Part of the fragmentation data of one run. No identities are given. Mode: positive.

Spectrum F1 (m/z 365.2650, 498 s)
144.1728 : 100 / 324.3284 : 95 / 256.2989 : 87 / 254.2831 : 67 /
286.1775 : 67 / 232.9205 : 63 / 263.1049 : 56 / 142.9796 : 49 /
171.0807 : 46 / 319.2194 : 44 / 307.2018 : 40 / 136.8705 : 38 /
273.1827 : 36 / 149.0323 : 34 / 66.9600 : 33 / 316.1969 : 31 /
273.0513 : 29

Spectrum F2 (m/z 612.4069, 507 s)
612.4078 : 100 / 233.1739 : 15 / 609.4181 : 15 / 406.2482 : 10 /
97.0654 : 10 / 117.0895 : 10 / 283.0316 : 10 / 606.8248 : 10 /
455.2435 : 10 / 186.1192 : 9 / 157.1035 : 9 / 281.1685 : 9 /
175.1374 : 9 / 505.4483 : 9 / 552.3620 : 9 / 549.3154 : 8 /
315.1971 : 8 / 215.1425 : 8 / 507.3361 : 8 / 528.3388 : 8 /
281.1418 : 8 / 521.2391 : 8 / 354.2754 : 8 / 251.1864 : 8 /
584.2288 : 8 / 539.5422 : 7 / 447.2988 : 7 / 244.1693 : 7

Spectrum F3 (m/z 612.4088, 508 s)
612.4056 : 100 / 186.1247 : 39 / 563.3791 : 26 / 157.1208 : 23 /
117.0904 : 22 / 505.3456 : 22 / 389.2474 : 19 / 555.5662 : 19 /
244.1691 : 18 / 177.1131 : 17 / 305.1560 : 17 / 383.2243 : 17 /
253.9569 : 16 / 206.1382 : 15 / 215.1370 : 15 / 501.2733 : 15 /
255.1532 : 15 / 81.0295 : 15 / 175.1306 : 15 / 203.1295 : 15 /
309.1906 : 15 / 434.1747 : 15 / 302.2030 : 14 / 398.9170 : 14 /
313.2130 : 14 / 332.2239 : 14 / 166.1272 : 13 / 216.9217 : 13

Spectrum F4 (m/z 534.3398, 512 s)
534.3422 : 100 / 422.2092 : 20 / 497.2724 : 9 / 422.2523 : 9 /
274.1696 : 8 / 282.2881 : 8 / 182.7801 : 8 / 335.2198 : 8 /
509.3134 : 8 / 363.1683 : 7 / 102.8688 : 6 / 465.0519 : 6 /
501.3902 : 6 / 512.0358 : 6 / 238.1069 : 6 / 307.1010 : 6 /
148.1213 : 6 / 345.1273 : 6 / 273.8602 : 6 / 332.1848 : 6 /
335.1334 : 6 / 469.0129 : 6 / 223.0876 : 5 / 264.9561 : 5 /
353.2177 : 5 / 478.2800 : 5 / 449.2537 : 5 / 414.2172 : 5

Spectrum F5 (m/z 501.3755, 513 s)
501.3763 : 100 / 213.0821 : 14 / 151.1464 : 11 / 216.0155 : 11 /
167.0718 : 11 / 258.1916 : 11 / 151.0804 : 11 / 145.1029 : 10 /
211.0540 : 10 / 301.1832 : 10 / 183.0584 : 9 / 229.0685 : 9 /
457.2752 : 9 / 419.2696 : 9 / 135.0718 : 9 / 169.0844 : 9 /
184.1668 : 9 / 193.0500 : 9 / 341.2274 : 8 / 369.1258 : 8 /
162.0532 : 8 / 197.0814 : 8 / 407.0388 : 8 / 179.0288 : 8 /
193.0831 : 8 / 389.1397 : 8 / 498.8606 : 8 / 389.9716 : 7

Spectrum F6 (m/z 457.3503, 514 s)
457.3503 : 100 / 141.0581 : 5 / 113.0955 : 5 / 145.0263 : 5 /
107.0806 : 4 / 455.2314 : 4 / 397.0699 : 4 / 193.1191 : 4 /
157.1187 : 4 / 253.0997 : 4 / 402.2083 : 4 / 443.3783 : 4 /
171.0809 : 3 / 137.1359 : 3 / 301.1487 : 3 / 112.1146 : 3 /
284.1166 : 3 / 455.2718 : 3 / 302.1465 : 3 / 445.9564 : 3 /
216.9954 : 2 / 427.2817 : 2 / 324.2151 : 2 / 225.1201 : 2 /
294.9711 : 2 / 455.3205 : 2 / 188.8608 : 2 / 419.1231 : 2

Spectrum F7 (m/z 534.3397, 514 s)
534.3416 : 100 / 422.2166 : 19 / 478.2742 : 15 / 475.3170 : 15 /
222.1127 : 12 / 366.1552 : 12 / 479.2802 : 10 / 423.2244 : 10 /
370.1883 : 8 / 223.1095 : 8 / 472.4677 : 7 / 184.0670 : 6 /
349.6588 : 6 / 349.7034 : 6 / 161.0148 : 6 / 349.1608 : 6 /
490.2268 : 5 / 324.1936 : 5 / 424.2244 : 5 / 212.1413 : 5 /
278.1835 : 5 / 287.1235 : 5 / 307.1011 : 5 / 333.9844 : 5 /
335.2073 : 5 / 422.5038 : 5 / 488.4150 : 5 / 531.3367 : 5

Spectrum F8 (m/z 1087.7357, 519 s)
425.2860 : 100 / 426.2899 : 24 / 425.3615 : 11 / 171.1405 : 8 /
427.3040 : 8 / 591.4199 : 6 / 1023.4659 : 6 / 318.7364 : 6 /
106.9489 : 5 / 426.2422 : 5 / 437.0962 : 5 / 608.9521 : 5 /
1084.5198 : 5 / 428.2904 : 5 / 489.0869 : 5 / 803.4890 : 5 /
435.2363 : 5 / 762.1666 : 4 / 281.1285 : 4 / 345.2303 : 4 /
421.2543 : 4 / 463.2184 : 4 / 675.4224 : 4 / 309.1246 : 4 /
583.1819 : 4 / 532.2713 : 4 / 664.4269 : 4 / 482.6936 : 4

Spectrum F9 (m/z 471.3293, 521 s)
471.3287 : 100 / 222.1126 : 17 / 188.0648 : 16 / 188.1047 : 15 /
199.1518 : 15 / 157.0837 : 14 / 176.0673 : 14 / 175.0164 : 14 /
201.0641 : 13 / 136.9217 : 13 / 147.9906 : 12 / 155.0671 : 12 /
381.2701 : 11 / 112.0703 : 10 / 386.2626 : 9 / 388.9906 : 9 /
265.0498 : 9 / 254.0017 : 9 / 357.1213 : 9 / 174.1549 : 8 /
176.0278 : 8 / 270.9269 : 8 / 434.9587 : 8 / 343.6994 : 8 /
187.8267 : 8 / 383.2484 : 8 / 294.2816 : 7 / 415.2007 : 7

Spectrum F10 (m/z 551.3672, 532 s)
87.0442 : 100 / 434.2759 : 95 / 418.2914 : 91 / 276.1599 : 84 /
203.1268 : 82 / 355.0719 : 79 / 378.2261 : 72 / 308.1430 : 70 /
322.1596 : 70 / 204.1452 : 62 / 167.1768 : 59 / 292.8950 : 57 /
315.7796 : 56 / 194.0730 : 55 / 258.1432 : 55 / 200.1262 : 52 /
332.2857 : 52 / 343.3158 : 51 / 415.0948 : 51 / 82.9465 : 50 /
201.1286 : 48 / 308.2966 : 48 / 218.0564 : 47 / 377.4248 : 47 /
381.1842 : 47 / 107.9730 : 46 / 365.1684 : 46 / 468.9518 : 46

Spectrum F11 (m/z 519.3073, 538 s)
519.3058 : 100 / 517.3616 : 74 / 516.3328 : 26 / 405.2339 : 17 /
304.1529 : 14 / 457.3041 : 13 / 137.1359 : 11 / 269.1207 : 11 /
307.2579 : 11 / 181.1203 : 11 / 230.1167 : 11 / 479.3110 : 11 /
264.1477 : 10 / 369.1984 : 10 / 270.1064 : 10 / 343.1691 : 10 /
407.2113 : 10 / 212.9383 : 10 / 159.1185 : 10 / 177.0263 : 9 /
261.1259 : 9 / 332.2297 : 9 / 251.3066 : 9 / 279.1229 : 9 /
475.1939 : 9 / 279.1591 : 9 / 303.1684 : 9 / 331.2327 : 9

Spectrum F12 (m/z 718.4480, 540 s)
718.4474 : 100 / 575.5007 : 31 / 658.4265 : 23 / 577.5200 : 18 /
716.4429 : 17 / 576.5026 : 16 / 660.4318 : 16 / 715.4503 : 11 /
546.3043 : 10 / 659.4354 : 9 / 547.3087 : 8 / 606.3144 : 8 /
663.4459 : 7 / 207.1813 : 7 / 566.8975 : 7 / 337.1992 : 7 /
486.2812 : 6 / 551.3296 : 6 / 267.1734 : 6 / 233.1751 : 6 /
312.1479 : 6 / 285.8207 : 6 / 701.6061 : 6 / 121.0723 : 6 /
182.0172 : 6 / 579.5260 : 5 / 178.8795 : 5 / 400.4830 : 5

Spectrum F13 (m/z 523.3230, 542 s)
523.3281 : 100 / 411.1930 : 22 / 216.1265 : 19 / 149.0203 : 18 /
264.1242 : 14 / 301.7664 : 14 / 237.0987 : 13 / 292.1576 : 12 /
218.1299 : 12 / 197.0451 : 12 / 220.0957 : 12 / 195.1021 : 11 /
352.2246 : 11 / 427.3062 : 11 / 244.1010 : 11 / 365.2631 : 10 /
311.2852 : 10 / 288.1956 : 10 / 228.1877 : 10 / 440.2194 : 10 /
281.0489 : 9 / 192.1453 : 9 / 483.3320 : 9 / 218.1099 : 9 /
441.3588 : 9 / 279.1302 : 8 / 189.0821 : 8 / 213.0775 : 8

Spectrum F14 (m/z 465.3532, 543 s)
465.3531 : 100 / 250.1460 : 37 / 306.2010 : 31 / 191.1037 : 28 /
463.2908 : 20 / 355.0878 : 19 / 351.1758 : 16 / 167.0690 : 15 /
159.0856 : 15 / 218.0506 : 15 / 132.0917 : 14 / 141.0651 : 14 /
264.2022 : 14 / 175.1109 : 13 / 352.2241 : 13 / 364.4462 : 13 /
131.0815 : 12 / 215.0871 : 12 / 272.1551 : 12 / 163.1151 : 12 /
296.1463 : 12 / 376.1978 : 12 / 454.5142 : 12 / 210.1132 : 11 /
232.1358 : 11 / 150.1000 : 11 / 318.2042 : 11 / 190.1233 : 11

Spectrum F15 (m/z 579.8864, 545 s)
521.3907 : 100 / 423.2836 : 90 / 325.2068 : 68 / 203.1266 : 66 /
381.2788 : 66 / 522.3945 : 64 / 223.1456 : 58 / 465.2140 : 58 /
307.2050 : 57 / 153.0879 : 53 / 335.1957 : 53 / 409.2733 : 50 /
497.3600 : 49 / 145.0859 : 49 / 89.0588 : 47 / 175.1293 : 46 /
200.1201 : 46 / 105.0536 : 44 / 87.0442 : 43 / 133.0851 : 43 /
409.3193 : 42 / 229.1192 : 40 / 332.1770 : 40 / 146.0861 : 39 /
255.0797 : 39 / 271.2408 : 39 / 261.1665 : 38 / 407.3068 : 38

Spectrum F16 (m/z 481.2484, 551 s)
481.2445 : 100 / 189.0543 : 16 / 145.1025 : 15 / 91.0565 : 14 /
159.0776 : 14 / 154.0757 : 13 / 427.7409 : 13 / 257.0805 : 13 /
275.1012 : 13 / 478.3253 : 13 / 479.3416 : 12 / 331.2101 : 12 /
343.2013 : 12 / 320.2678 : 11 / 156.0238 : 11 / 175.0660 : 11 /
150.9481 : 11 / 222.1823 : 11 / 185.8888 : 10 / 463.2947 : 10 /
285.1757 : 10 / 295.1445 : 10 / 197.8575 : 10 / 100.8741 : 10 /
395.0393 : 9 / 292.0890 : 9 / 339.2428 : 9 / 416.1969 : 9

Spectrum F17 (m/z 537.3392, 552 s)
537.3360 : 100 / 535.3141 : 51 / 211.0609 : 33 / 213.0763 : 32 /
425.2164 : 29 / 236.1266 : 23 / 166.0430 : 21 / 193.0499 : 17 /
426.2245 : 17 / 278.1443 : 17 / 214.0739 : 16 / 205.9874 : 16 /
283.3497 : 16 / 208.0926 : 15 / 139.0749 : 15 / 147.0452 : 15 /
256.2767 : 14 / 381.3206 : 14 / 123.9439 : 13 / 123.0492 : 13 /
340.2549 : 13 / 55.0378 : 13 / 167.1077 : 13 / 530.7548 : 13 /
183.1107 : 13 / 254.1365 : 12 / 272.1546 : 12 / 144.0368 : 12

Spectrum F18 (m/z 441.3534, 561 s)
441.3523 : 100 / 271.3195 : 16 / 95.0818 : 15 / 352.6794 : 15 /
439.3207 : 15 / 148.0921 : 15 / 173.1304 : 14 / 283.1452 : 13 /
183.0621 : 12 / 258.2487 : 12 / 412.3010 : 12 / 213.0133 : 12 /
225.8362 : 12 / 328.1968 : 11 / 243.1297 : 11 / 409.0138 : 11 /
438.5002 : 11 / 120.0813 : 11 / 360.2760 : 11 / 176.9889 : 11 /
161.1306 : 10 / 171.0000 : 10 / 180.9728 : 10 / 333.1996 : 10 /
323.0844 : 9 / 423.1776 : 9 / 178.1174 : 9 / 318.0233 : 9

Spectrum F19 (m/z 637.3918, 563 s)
211.0966 : 100 / 635.3732 : 79 / 637.3876 : 67 / 634.4133 : 49 /
209.0815 : 33 / 271.1217 : 29 / 251.0878 : 27 / 576.3476 : 26 /
212.0979 : 24 / 463.2271 : 22 / 468.6853 : 18 / 337.2033 : 17 /
566.3776 : 17 / 575.3480 : 16 / 225.1288 : 16 / 91.0510 : 16 /
273.1728 : 15 / 320.1435 : 15 / 367.1839 : 15 / 165.0923 : 14 /
187.0945 : 14 / 284.2805 : 14 / 255.1085 : 14 / 262.1781 : 14 /
181.0799 : 14 / 216.0737 : 14 / 302.1358 : 14 / 633.7122 : 14

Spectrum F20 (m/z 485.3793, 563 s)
485.3800 : 100 / 122.0697 : 13 / 184.8864 : 13 / 135.1156 : 13 /
428.6795 : 12 / 198.0731 : 12 / 175.0309 : 12 / 483.4670 : 12 /
128.9531 : 11 / 165.0989 : 11 / 227.0868 : 11 / 435.7839 : 11 /
343.1262 : 11 / 381.3863 : 10 / 333.0872 : 10 / 114.0977 : 10 /
376.1826 : 10 / 441.3250 : 9 / 481.7726 : 9 / 249.1522 : 9 /
300.9621 : 9 / 256.2624 : 9 / 282.1561 : 8 / 225.0752 : 8 /
277.1431 : 8 / 338.1165 : 8 / 301.2070 : 8 / 459.3630 : 8

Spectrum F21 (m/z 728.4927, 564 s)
685.4351 : 100 / 686.4375 : 45 / 687.4395 : 11 / 175.1310 : 6 /
501.2695 : 5 / 703.4498 : 4 / 728.4957 : 4 / 221.1468 : 4 /
215.1425 : 4 / 405.1715 : 4 / 280.2427 : 4 / 102.0416 : 4 /
186.1223 : 4 / 273.1893 : 4 / 238.2140 : 4 / 116.0723 : 4 /
157.1061 : 4 / 726.0163 : 4 / 451.3203 : 3 / 685.5135 : 3 /
169.0844 : 3 / 639.4250 : 3 / 263.1210 : 3 / 320.2395 : 3 /
562.8491 : 3 / 581.2537 : 3 / 591.3524 : 3 / 649.5005 : 3

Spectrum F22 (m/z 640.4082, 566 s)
640.4072 : 100 / 637.3953 : 62 / 341.1494 : 30 / 352.1678 : 30 /
638.3987 : 25 / 636.4100 : 24 / 244.1721 : 23 / 229.1461 : 23 /
87.0437 : 23 / 285.0904 : 22 / 312.2953 : 21 / 142.0631 : 21 /
301.0858 : 21 / 339.1396 : 21 / 353.1794 : 21 / 354.3423 : 20 /
354.1814 : 20 / 454.2340 : 20 / 311.2944 : 20 / 346.2833 : 19 /
99.0792 : 19 / 117.0917 : 19 / 464.6778 : 19 / 269.1511 : 18 /
340.1624 : 18 / 543.4134 : 18 / 295.1103 : 18 / 316.1999 : 18

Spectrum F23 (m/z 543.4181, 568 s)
543.4220 : 100 / 258.1286 : 39 / 183.0649 : 31 / 167.0693 : 30 /
370.2592 : 28 / 483.3931 : 23 / 139.0719 : 21 / 156.0680 : 19 /
207.0693 : 18 / 482.3820 : 18 / 185.0816 : 16 / 541.5374 : 16 /
264.1200 : 15 / 177.0916 : 14 / 541.3246 : 14 / 310.2151 : 14 /
269.0966 : 13 / 162.8989 : 13 / 165.0550 : 13 / 209.0421 : 13 /
521.2785 : 12 / 283.1478 : 12 / 262.9815 : 12 / 184.0647 : 12 /
244.0878 : 12 / 169.0865 : 12 / 285.2592 : 12 / 312.2983 : 12

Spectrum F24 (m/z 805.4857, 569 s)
415.1738 : 100 / 527.2967 : 52 / 471.2371 : 46 / 805.4967 : 39 /
675.3488 : 35 / 528.2971 : 32 / 637.2921 : 26 / 472.2324 : 25 /
563.2278 : 25 / 620.2975 : 22 / 582.2592 : 19 / 416.1804 : 19 /
676.3635 : 19 / 803.5060 : 18 / 323.1457 : 17 / 305.1787 : 17 /
530.6066 : 17 / 163.1401 : 17 / 731.4363 : 17 / 163.1147 : 16 /
430.8173 : 16 / 688.4115 : 16 / 168.1032 : 16 / 498.2685 : 15 /
659.4438 : 15 / 737.0205 : 15 / 208.2583 : 15 / 636.3406 : 15

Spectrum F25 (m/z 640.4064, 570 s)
637.3902 : 100 / 638.3895 : 88 / 640.4082 : 88 / 211.0956 : 63 /
200.1219 : 30 / 212.0958 : 21 / 577.3608 : 20 / 203.1257 : 19 /
267.0807 : 18 / 276.1578 : 18 / 88.0481 : 15 / 413.2706 : 15 /
87.0449 : 15 / 232.1302 : 14 / 533.3406 : 14 / 638.6311 : 14 /
213.1026 : 13 / 234.0565 : 13 / 221.1365 : 13 / 230.1165 : 13 /
512.5798 : 13 / 525.8882 : 13 / 390.2461 : 12 / 313.1994 : 12 /
627.4574 : 12 / 298.1683 : 12 / 306.8744 : 12 / 307.1983 : 12

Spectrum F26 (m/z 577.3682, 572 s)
353.1248 : 100 / 467.2599 : 77 / 464.2708 : 54 / 306.2787 : 44 /
141.0559 : 43 / 241.0695 : 42 / 163.1124 : 40 / 465.2439 : 40 /
397.9447 : 39 / 447.2310 : 39 / 449.2525 : 39 / 521.3089 : 39 /
574.4003 : 38 / 466.2513 : 37 / 254.1406 : 37 / 503.3984 : 37 /
540.4008 : 37 / 200.1176 : 36 / 531.3995 : 36 / 387.2391 : 35 /
461.2730 : 35 / 461.3949 : 35 / 533.0735 : 35 / 334.1216 : 35 /
389.2525 : 35 / 496.2785 : 34 / 196.2083 : 33 / 285.8173 : 33

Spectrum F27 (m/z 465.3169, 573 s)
465.3164 : 100 / 463.2961 : 35 / 353.1904 : 31 / 351.1765 : 19 /
423.3193 : 18 / 354.1999 : 18 / 183.0672 : 17 / 200.8691 : 17 /
95.0856 : 15 / 137.0576 : 15 / 141.0573 : 15 / 383.3057 : 13 /
199.1709 : 13 / 169.0479 : 12 / 424.3186 : 12 / 296.2166 : 12 /
406.3038 : 12 / 142.9648 : 11 / 154.0830 : 11 / 89.0568 : 11 /
226.0480 : 10 / 241.0644 : 10 / 291.0772 : 10 / 181.9526 : 10 /
198.9662 : 10 / 369.1590 : 10 / 162.8965 : 10 / 252.0026 : 9

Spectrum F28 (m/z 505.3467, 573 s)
505.3472 : 100 / 393.2211 : 38 / 503.3384 : 23 / 457.2754 : 19 /
374.3179 : 17 / 218.1236 : 16 / 157.0310 : 16 / 460.2230 : 16 /
338.0646 : 15 / 502.3393 : 15 / 347.2248 : 15 / 251.1576 : 14 /
162.0527 : 14 / 153.0533 : 14 / 159.0778 : 14 / 299.7177 : 14 /
263.0882 : 14 / 139.0721 : 13 / 279.0851 : 13 / 456.2824 : 12 /
113.0972 : 12 / 210.0495 : 12 / 273.1426 : 12 / 293.1702 : 12 /
503.4193 : 12 / 281.1046 : 11 / 337.2614 : 11 / 375.2107 : 11

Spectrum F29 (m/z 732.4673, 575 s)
732.4669 : 100 / 306.1693 : 58 / 672.4464 : 46 / 728.9976 : 32 /
671.4562 : 28 / 729.4857 : 26 / 260.1655 : 22 / 673.4454 : 18 /
730.4416 : 18 / 728.5010 : 16 / 728.4597 : 15 / 367.2519 : 14 /
509.2268 : 14 / 163.1073 : 14 / 432.2671 : 13 / 288.1747 : 13 /
593.4126 : 13 / 617.3045 : 13 / 214.1549 : 13 / 236.1319 : 13 /
686.4332 : 13 / 728.7763 : 13 / 186.0677 : 12 / 560.3235 : 12 /
279.1596 : 12 / 311.1090 : 12 / 88.0840 : 12 / 477.3879 : 12

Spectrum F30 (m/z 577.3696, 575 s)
537.3069 : 100 / 538.3132 : 48 / 577.3691 : 48 / 537.3950 : 23 /
241.0664 : 22 / 575.4017 : 21 / 467.2609 : 15 / 139.1449 : 13 /
539.3199 : 13 / 272.2532 : 12 / 574.4518 : 12 / 232.1319 : 12 /
185.8942 : 11 / 339.1769 : 11 / 389.3427 : 11 / 517.9623 : 11 /
539.0153 : 11 / 573.3764 : 11 / 288.1949 : 10 / 445.2292 : 10 /
248.0861 : 10 / 536.4016 : 10 / 466.8573 : 10 / 286.1568 : 10 /
492.7287 : 10 / 531.3857 : 10 / 575.0961 : 10 / 192.0895 : 9

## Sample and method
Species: Pseudomonas aeruginosa
MS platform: maXis
Preparation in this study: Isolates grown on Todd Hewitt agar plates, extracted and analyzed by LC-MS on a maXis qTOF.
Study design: Clinical bacterial isolates from cystic fibrosis patients were grown on Todd Hewitt agar and profiled by LC-MS. Runs include isolates of several species plus blanks and mixed controls.
Medium: Todd Hewitt agar
Material: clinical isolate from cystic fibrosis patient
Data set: CF Strains Todd Hewitt Agar
